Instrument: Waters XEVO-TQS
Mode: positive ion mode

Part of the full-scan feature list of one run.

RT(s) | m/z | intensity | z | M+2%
46 | 472.578 | 1.3e8 | - | -
46 | 474.306 | 1.3e8 | - | -
46 | 474.242 | 1.3e8 | - | -
46 | 472.642 | 1.3e8 | - | -
46 | 474.178 | 1.3e8 | - | -
46 | 474.050 | 1.3e8 | - | -
46 | 473.986 | 1.3e8 | - | -
46 | 473.858 | 1.3e8 | - | -
46 | 473.794 | 1.3e8 | - | -
46 | 473.730 | 1.3e8 | - | -
46 | 473.666 | 1.3e8 | - | -
46 | 473.602 | 1.3e8 | - | -
46 | 473.538 | 1.3e8 | - | -
46 | 473.474 | 1.3e8 | - | -
46 | 472.706 | 1.3e8 | - | -
46 | 181.175 | 3.9e7 | - | -
55 | 609.625 | 1.3e8 | - | -
55 | 609.689 | 1.3e8 | - | -
55 | 609.753 | 1.3e8 | - | -
55 | 609.817 | 1.3e8 | - | -
55 | 609.881 | 1.3e8 | - | -
55 | 609.945 | 1.3e8 | - | -
55 | 610.009 | 1.3e8 | - | -
55 | 610.073 | 1.3e8 | - | -
55 | 610.137 | 1.3e8 | - | -
55 | 610.201 | 1.3e8 | - | -
55 | 610.265 | 1.3e8 | - | -
55 | 683.874 | 1.3e8 | - | -
55 | 609.561 | 1.3e8 | - | -
55 | 683.810 | 1.3e8 | - | -
55 | 610.329 | 1.3e8 | - | -
55 | 684.066 | 1.3e8 | - | -
55 | 610.393 | 1.3e8 | - | -
55 | 683.938 | 1.3e8 | - | -
55 | 684.130 | 1.3e8 | - | -
55 | 684.002 | 1.3e8 | - | -
55 | 683.746 | 1.3e8 | - | -
55 | 610.457 | 1.3e8 | - | -
55 | 610.777 | 1.2e8 | - | -
55 | 683.682 | 1.2e8 | - | -
55 | 684.195 | 1.2e8 | - | -
55 | 610.521 | 1.2e8 | - | -
55 | 611.033 | 1.2e8 | - | -
55 | 610.713 | 1.2e8 | - | -
55 | 610.841 | 1.2e8 | - | -
55 | 610.969 | 1.2e8 | - | -
55 | 609.497 | 1.2e8 | - | -
55 | 610.905 | 1.2e8 | - | -
55 | 611.097 | 1.2e8 | - | -
55 | 610.585 | 1.1e8 | - | -
55 | 684.258 | 1.1e8 | - | -
55 | 610.649 | 1.1e8 | - | -
55 | 684.322 | 1.1e8 | - | -
55 | 684.387 | 1.1e8 | - | -
55 | 683.618 | 1.1e8 | - | -
55 | 683.554 | 1.1e8 | - | -
55 | 611.161 | 1.1e8 | - | -
55 | 684.450 | 1.0e8 | - | -
55 | 611.929 | 1.0e8 | - | -
55 | 611.225 | 1.0e8 | - | -
55 | 684.514 | 9.8e7 | - | -
55 | 684.579 | 9.8e7 | - | -
55 | 611.865 | 9.7e7 | - | -
55 | 611.993 | 9.6e7 | - | -
55 | 684.835 | 9.6e7 | - | -
55 | 684.899 | 9.5e7 | - | -
55 | 685.091 | 9.5e7 | - | -
55 | 684.963 | 9.5e7 | - | -
55 | 684.643 | 9.5e7 | - | -
55 | 611.289 | 9.4e7 | - | -
55 | 612.057 | 9.4e7 | - | -
55 | 685.027 | 9.4e7 | - | -
55 | 684.706 | 9.4e7 | - | -
55 | 609.433 | 9.2e7 | - | -
55 | 683.490 | 9.2e7 | - | -
55 | 611.801 | 9.2e7 | - | -
55 | 611.737 | 9.2e7 | - | -
55 | 684.771 | 9.2e7 | - | -
55 | 611.417 | 9.0e7 | - | -
55 | 612.121 | 9.0e7 | - | -
55 | 611.353 | 9.0e7 | - | -
55 | 612.185 | 9.0e7 | - | -
55 | 611.481 | 8.8e7 | - | -
55 | 611.609 | 8.7e7 | - | -
55 | 611.545 | 8.7e7 | - | -
55 | 685.155 | 8.6e7 | - | -
55 | 536.141 | 8.4e7 | - | -
55 | 535.949 | 8.3e7 | - | -
55 | 611.673 | 8.3e7 | - | -
55 | 536.077 | 8.3e7 | - | -
55 | 685.283 | 8.1e7 | - | -
55 | 536.013 | 8.1e7 | - | -
55 | 535.821 | 8.0e7 | - | -
55 | 535.885 | 7.9e7 | - | -
55 | 685.347 | 7.8e7 | - | -
55 | 757.931 | 7.8e7 | - | -
55 | 685.987 | 7.7e7 | - | -
55 | 757.995 | 7.7e7 | - | -
55 | 685.859 | 7.6e7 | - | -
55 | 612.249 | 7.6e7 | - | -
55 | 536.205 | 7.6e7 | - | -
55 | 685.539 | 7.6e7 | - | -
55 | 535.757 | 7.6e7 | - | -
55 | 685.923 | 7.5e7 | - | -
55 | 685.795 | 7.5e7 | - | -
55 | 758.123 | 7.5e7 | - | -
55 | 685.731 | 7.5e7 | - | -
55 | 686.179 | 7.4e7 | - | -
55 | 685.475 | 7.3e7 | - | -
55 | 683.426 | 7.3e7 | - | -
55 | 535.693 | 7.1e7 | - | -
55 | 535.629 | 7.1e7 | - | -
55 | 685.603 | 7.0e7 | - | -
55 | 686.051 | 7.0e7 | - | -
55 | 536.269 | 6.9e7 | - | -
55 | 686.115 | 6.8e7 | - | -
55 | 612.313 | 6.8e7 | - | -
55 | 535.565 | 6.4e7 | - | -
55 | 758.763 | 6.2e7 | - | -
55 | 758.699 | 6.2e7 | - | -
55 | 612.377 | 6.2e7 | - | -
55 | 758.635 | 6.1e7 | - | -
55 | 758.571 | 6.1e7 | - | -
55 | 758.891 | 6.0e7 | - | -
55 | 686.243 | 6.0e7 | - | -
55 | 759.019 | 5.9e7 | - | -
55 | 759.083 | 5.8e7 | - | -
55 | 759.915 | 5.6e7 | - | -
55 | 686.307 | 5.6e7 | - | -
55 | 759.211 | 5.5e7 | - | -
55 | 759.275 | 5.5e7 | - | -
55 | 757.483 | 5.5e7 | - | -
55 | 759.787 | 5.4e7 | - | -
55 | 759.531 | 5.4e7 | - | -
55 | 759.851 | 5.4e7 | - | -
55 | 760.107 | 5.3e7 | - | -
55 | 760.043 | 5.3e7 | - | -
55 | 759.979 | 5.3e7 | - | -
55 | 686.371 | 5.2e7 | - | -
55 | 759.659 | 5.2e7 | - | -
55 | 759.595 | 5.0e7 | - | -
55 | 686.435 | 5.0e7 | - | -
55 | 832.754 | 4.8e7 | - | -
55 | 832.882 | 4.8e7 | - | -
55 | 683.362 | 4.7e7 | - | -
55 | 831.538 | 4.6e7 | - | -
55 | 686.499 | 4.6e7 | - | -
55 | 833.074 | 4.4e7 | - | -
55 | 833.330 | 4.3e7 | - | -
55 | 760.363 | 4.2e7 | - | -
55 | 833.842 | 4.1e7 | - | -
55 | 686.755 | 4.1e7 | - | -
55 | 833.266 | 4.0e7 | - | -
55 | 833.458 | 4.0e7 | - | -
55 | 833.714 | 4.0e7 | - | -
55 | 833.650 | 4.0e7 | - | -
55 | 144.875 | 3.9e7 | - | -
55 | 834.034 | 3.9e7 | - | -
55 | 144.939 | 3.9e7 | - | -
55 | 145.067 | 3.8e7 | - | -
55 | 760.427 | 3.8e7 | - | -
55 | 144.811 | 3.8e7 | - | -
55 | 144.747 | 3.7e7 | - | -
55 | 145.003 | 3.6e7 | - | -
55 | 687.075 | 3.6e7 | - | -
55 | 686.691 | 3.6e7 | - | -
55 | 831.474 | 3.6e7 | - | -
55 | 145.131 | 3.6e7 | - | -
55 | 834.162 | 3.5e7 | - | -
55 | 834.098 | 3.4e7 | - | -
55 | 145.195 | 3.3e7 | - | -
55 | 144.683 | 3.2e7 | - | -
55 | 834.354 | 3.1e7 | - | -
55 | 144.619 | 2.9e7 | - | -
55 | 760.747 | 2.9e7 | - | -
58 | 831.986 | 6.3e7 | - | -
58 | 831.858 | 6.2e7 | - | -
58 | 831.922 | 6.1e7 | - | -
58 | 831.794 | 6.1e7 | - | -
58 | 832.050 | 6.0e7 | - | -
58 | 832.178 | 6.0e7 | - | -
58 | 831.730 | 5.9e7 | - | -
58 | 832.114 | 5.9e7 | - | -
58 | 832.434 | 5.9e7 | - | -
58 | 832.498 | 5.8e7 | - | -
58 | 832.306 | 5.7e7 | - | -
58 | 832.370 | 5.7e7 | - | -
58 | 832.242 | 5.5e7 | - | -
58 | 832.562 | 5.5e7 | - | -
58 | 832.690 | 5.3e7 | - | -
58 | 831.602 | 5.3e7 | - | -
58 | 831.666 | 5.1e7 | - | -
58 | 832.626 | 5.1e7 | - | -
58 | 832.818 | 5.1e7 | - | -
58 | 832.946 | 5.0e7 | - | -
58 | 760.171 | 4.9e7 | - | -
58 | 833.138 | 4.7e7 | - | -
58 | 833.394 | 4.6e7 | - | -
58 | 833.778 | 4.2e7 | - | -
58 | 833.202 | 4.2e7 | - | -
58 | 542.286 | 3.4e7 | - | -
58 | 542.414 | 3.3e7 | - | -
58 | 542.158 | 3.2e7 | - | -
58 | 542.222 | 3.1e7 | - | -
58 | 542.478 | 3.1e7 | - | -
58 | 542.350 | 2.9e7 | - | -
61 | 458.815 | 1.3e8 | - | -
61 | 458.751 | 1.3e8 | - | -
61 | 459.135 | 1.3e8 | - | -
61 | 459.199 | 1.3e8 | - | -
61 | 459.263 | 1.3e8 | - | -
61 | 459.455 | 1.3e8 | - | -
61 | 459.391 | 1.3e8 | - | -
61 | 459.071 | 1.3e8 | - | -
61 | 458.943 | 1.3e8 | - | -
61 | 459.007 | 1.3e8 | - | -
61 | 459.327 | 1.3e8 | - | -
61 | 458.879 | 1.3e8 | - | -
61 | 457.727 | 6.9e7 | - | -
65 | 359.658 | 1.1e8 | - | -
65 | 362.346 | 8.9e7 | - | -
65 | 362.282 | 8.6e7 | - | -
65 | 362.474 | 8.4e7 | - | -
68 | 361.706 | 1.3e8 | - | -
68 | 361.770 | 1.3e8 | - | -
68 | 333.795 | 1.2e8 | - | -
68 | 333.859 | 1.2e8 | - | -
68 | 334.307 | 1.1e8 | - | -
68 | 334.243 | 1.1e8 | - | -
68 | 334.371 | 1.1e8 | - | -
68 | 334.115 | 1.1e8 | - | -
68 | 334.435 | 1.1e8 | - | -
68 | 361.834 | 1.1e8 | - | -
68 | 333.923 | 1.1e8 | - | -
68 | 334.179 | 1.1e8 | - | -
68 | 333.987 | 9.9e7 | - | -
68 | 334.499 | 9.8e7 | - | -
68 | 334.051 | 9.8e7 | - | -
68 | 361.898 | 8.9e7 | - | -
68 | 361.962 | 8.7e7 | - | -
68 | 362.218 | 8.7e7 | - | -
68 | 362.090 | 8.5e7 | - | -
68 | 362.410 | 8.4e7 | - | -
68 | 334.564 | 8.3e7 | - | -
68 | 362.026 | 8.2e7 | - | -
68 | 362.154 | 7.9e7 | - | -
68 | 331.619 | 7.8e7 | - | -
68 | 362.538 | 6.9e7 | - | -
68 | 362.602 | 6.0e7 | - | -
68 | 334.628 | 5.4e7 | - | -
68 | 362.666 | 4.4e7 | - | -
68 | 240.010 | 2.9e7 | - | -
71 | 304.540 | 1.3e8 | - | -
71 | 303.836 | 1.3e8 | - | -
71 | 304.604 | 1.3e8 | - | -
71 | 304.668 | 8.9e7 | - | -
71 | 305.180 | 7.3e7 | - | -
71 | 305.244 | 7.1e7 | - | -
71 | 305.308 | 7.0e7 | - | -
71 | 305.372 | 6.9e7 | - | -
71 | 305.052 | 6.9e7 | - | -
71 | 305.116 | 6.8e7 | - | -
71 | 304.796 | 6.5e7 | - | -
71 | 304.732 | 6.4e7 | - | -
71 | 304.924 | 6.3e7 | - | -
71 | 305.436 | 6.2e7 | - | -
71 | 304.860 | 6.0e7 | - | -
71 | 305.500 | 5.8e7 | - | -
71 | 305.564 | 4.9e7 | - | -
71 | 334.692 | 3.7e7 | - | -
71 | 305.628 | 2.9e7 | - | -
71 | 334.756 | 2.5e7 | - | -
74 | 458.623 | 1.3e8 | - | -
74 | 457.983 | 1.3e8 | - | -
74 | 513.993 | 1.3e8 | - | -
77 | 457.919 | 1.3e8 | - | -
87 | 514.057 | 1.3e8 | - | -
90 | 458.623 | 1.3e8 | - | -
99 | 457.983 | 1.3e8 | - | -
103 | 454.078 | 4.9e7 | - | -
103 | 303.644 | 2.5e7 | - | -
112 | 760.619 | 2.6e7 | - | -
115 | 757.739 | 6.8e7 | - | -
115 | 757.611 | 6.4e7 | - | -
115 | 758.443 | 6.0e7 | - | -
115 | 759.339 | 4.7e7 | - | -
115 | 760.235 | 3.9e7 | - | -
115 | 760.939 | 2.7e7 | - | -
115 | 761.131 | 2.3e7 | - | -
118 | 758.059 | 7.2e7 | - | -
118 | 758.187 | 7.0e7 | - | -
118 | 757.675 | 6.8e7 | - | -
118 | 758.251 | 6.1e7 | - | -
118 | 758.315 | 5.8e7 | - | -
118 | 758.507 | 5.6e7 | - | -
118 | 758.827 | 5.4e7 | - | -
118 | 759.467 | 4.9e7 | - | -
118 | 759.723 | 4.8e7 | - | -
118 | 759.659 | 4.7e7 | - | -
118 | 757.419 | 4.1e7 | - | -
118 | 760.299 | 3.8e7 | - | -
118 | 760.683 | 2.8e7 | - | -
118 | 760.811 | 2.7e7 | - | -
122 | 759.403 | 5.0e7 | - | -
122 | 761.003 | 2.4e7 | - | -
125 | 757.355 | 2.8e7 | - | -
125 | 761.259 | 2.1e7 | - | -
128 | 757.803 | 7.0e7 | - | -
128 | 758.379 | 6.0e7 | - | -
128 | 757.483 | 5.1e7 | - | -
128 | 761.067 | 2.4e7 | - | -
150 | 458.559 | 1.3e8 | - | -
150 | 458.431 | 1.3e8 | - | -
150 | 458.367 | 1.3e8 | - | -
150 | 458.303 | 1.3e8 | - | -
150 | 458.239 | 1.3e8 | - | -
150 | 458.175 | 1.3e8 | - | -
150 | 458.111 | 1.3e8 | - | -
150 | 514.313 | 1.3e8 | - | -
150 | 514.442 | 1.3e8 | - | -
150 | 514.506 | 1.3e8 | - | -
153 | 458.495 | 1.3e8 | - | -
153 | 514.377 | 1.3e8 | - | -
156 | 514.185 | 1.3e8 | - | -
166 | 458.367 | 1.3e8 | - | -
179 | 139.753 | 4.5e7 | - | -
182 | 139.881 | 4.8e7 | - | -
182 | 139.689 | 3.8e7 | - | -
185 | 140.009 | 5.0e7 | - | -
185 | 140.201 | 4.8e7 | - | -
185 | 139.817 | 4.7e7 | - | -
185 | 140.265 | 3.8e7 | - | -
185 | 139.561 | 3.0e7 | - | -
185 | 140.329 | 2.8e7 | - | -
188 | 140.073 | 5.5e7 | - | -
188 | 140.137 | 5.2e7 | - | -
188 | 139.945 | 5.2e7 | - | -
188 | 139.625 | 3.7e7 | - | -
197 | 514.313 | 1.3e8 | - | -
197 | 833.010 | 3.8e7 | - | -
197 | 833.522 | 3.5e7 | - | -
197 | 833.906 | 3.4e7 | - | -
197 | 833.586 | 3.4e7 | - | -
197 | 833.970 | 3.3e7 | - | -
197 | 834.162 | 2.9e7 | - | -
197 | 834.354 | 2.8e7 | - | -
197 | 831.410 | 2.7e7 | - | -
197 | 834.482 | 2.3e7 | - | -
197 | 834.546 | 2.1e7 | - | -
197 | 834.610 | 2.1e7 | - | -
201 | 514.377 | 1.3e8 | - | -
201 | 684.002 | 8.4e7 | - | -
201 | 683.874 | 7.9e7 | - | -
201 | 683.938 | 7.8e7 | - | -
201 | 684.066 | 7.7e7 | - | -
201 | 683.682 | 7.5e7 | - | -
201 | 684.130 | 7.4e7 | - | -
201 | 683.810 | 7.2e7 | - | -
201 | 757.867 | 7.1e7 | - | -
201 | 683.746 | 7.1e7 | - | -
201 | 683.618 | 6.4e7 | - | -
201 | 684.322 | 6.3e7 | - | -
201 | 684.514 | 5.5e7 | - | -
201 | 757.547 | 5.4e7 | - | -
201 | 684.706 | 5.4e7 | - | -
201 | 685.027 | 5.2e7 | - | -
201 | 684.835 | 5.2e7 | - | -
201 | 684.579 | 5.2e7 | - | -
201 | 683.490 | 5.1e7 | - | -
201 | 685.091 | 5.0e7 | - | -
201 | 684.771 | 5.0e7 | - | -
201 | 684.643 | 4.9e7 | - | -
201 | 685.155 | 4.8e7 | - | -
201 | 685.795 | 4.5e7 | - | -
201 | 685.283 | 4.4e7 | - | -
201 | 609.881 | 4.4e7 | - | -
201 | 686.051 | 4.4e7 | - | -
201 | 609.945 | 4.2e7 | - | -
201 | 685.987 | 4.2e7 | - | -
201 | 610.073 | 4.2e7 | - | -
201 | 685.539 | 4.1e7 | - | -
201 | 685.731 | 4.1e7 | - | -
201 | 610.009 | 4.1e7 | - | -
201 | 685.411 | 4.1e7 | - | -
201 | 685.603 | 4.0e7 | - | -
201 | 685.667 | 4.0e7 | - | -
201 | 610.137 | 4.0e7 | - | -
201 | 609.817 | 3.9e7 | - | -
201 | 685.347 | 3.9e7 | - | -
201 | 685.475 | 3.9e7 | - | -
201 | 686.179 | 3.8e7 | - | -
201 | 609.625 | 3.8e7 | - | -
201 | 609.689 | 3.8e7 | - | -
201 | 609.561 | 3.6e7 | - | -
201 | 610.265 | 3.5e7 | - | -
201 | 610.329 | 3.1e7 | - | -
201 | 609.497 | 3.1e7 | - | -
201 | 760.555 | 3.0e7 | - | -
201 | 610.393 | 3.0e7 | - | -
201 | 834.226 | 2.9e7 | - | -
